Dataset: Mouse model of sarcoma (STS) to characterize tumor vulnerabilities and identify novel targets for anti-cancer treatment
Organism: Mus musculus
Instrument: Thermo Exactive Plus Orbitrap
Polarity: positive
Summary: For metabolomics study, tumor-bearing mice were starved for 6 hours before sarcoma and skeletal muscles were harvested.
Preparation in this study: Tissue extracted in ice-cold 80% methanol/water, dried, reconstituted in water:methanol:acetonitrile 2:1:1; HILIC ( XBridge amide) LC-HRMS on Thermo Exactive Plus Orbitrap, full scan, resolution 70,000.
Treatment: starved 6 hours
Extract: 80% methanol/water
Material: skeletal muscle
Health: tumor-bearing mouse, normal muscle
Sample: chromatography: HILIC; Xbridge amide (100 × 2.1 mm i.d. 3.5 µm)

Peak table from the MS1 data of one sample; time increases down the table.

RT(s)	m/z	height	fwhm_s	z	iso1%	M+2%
110	130.032	4.3e5	11	-	-	-
110	263.237	3.5e5	12	1	19	-
110	272.259	3.3e5	7	-	-	-
110	324.290	2.8e5	8	1	23	-
110	242.212	2.5e5	7	-	-	-
110	178.112	2.4e5	5	-	-	-
110	502.375	2.3e5	7	-	-	-
110	546.401	2.2e5	8	1	32	-
110	426.301	1.8e5	8	-	-	-
110	363.280	1.7e5	7	-	-	-
110	446.316	1.5e5	8	-	-	-
110	590.427	1.3e5	10	-	-	-
110	193.159	1.3e5	8	-	-	-
110	219.175	1.2e5	41	-	-	-
110	339.232	1.1e5	8	-	-	-
110	211.170	1.1e5	6	-	-	-
110	354.243	1.1e5	12	-	-	-
110	175.148	1.0e5	6	-	-	-
110	420.311	1.0e5	8	-	-	-
110	314.269	9.7e4	5	-	-	-
110	286.181	9.0e4	7	-	-	-
110	379.284	8.7e4	11	-	-	-
110	184.170	7.9e4	12	-	-	-
110	211.123	7.5e4	11	-	-	-
110	387.311	6.8e4	8	-	-	-
110	313.144	6.8e4	61	-	-	-
110	133.080	6.8e4	10	-	-	-
110	331.235	6.5e4	7	-	-	-
110	165.049	6.1e4	14	-	-	-
110	161.133	6.0e4	8	-	-	-
110	174.134	5.9e4	12	-	-	-
110	224.128	5.4e4	14	-	-	-
110	236.129	5.3e4	12	-	-	-
110	156.138	5.2e4	5	-	-	-
110	170.154	4.9e4	13	-	-	-
110	133.101	4.8e4	14	-	-	-
112	158.097	3.4e5	6	-	-	-
112	214.180	3.2e5	7	-	-	-
112	355.217	2.8e5	8	1	25	-
112	215.096	2.8e5	8	-	-	-
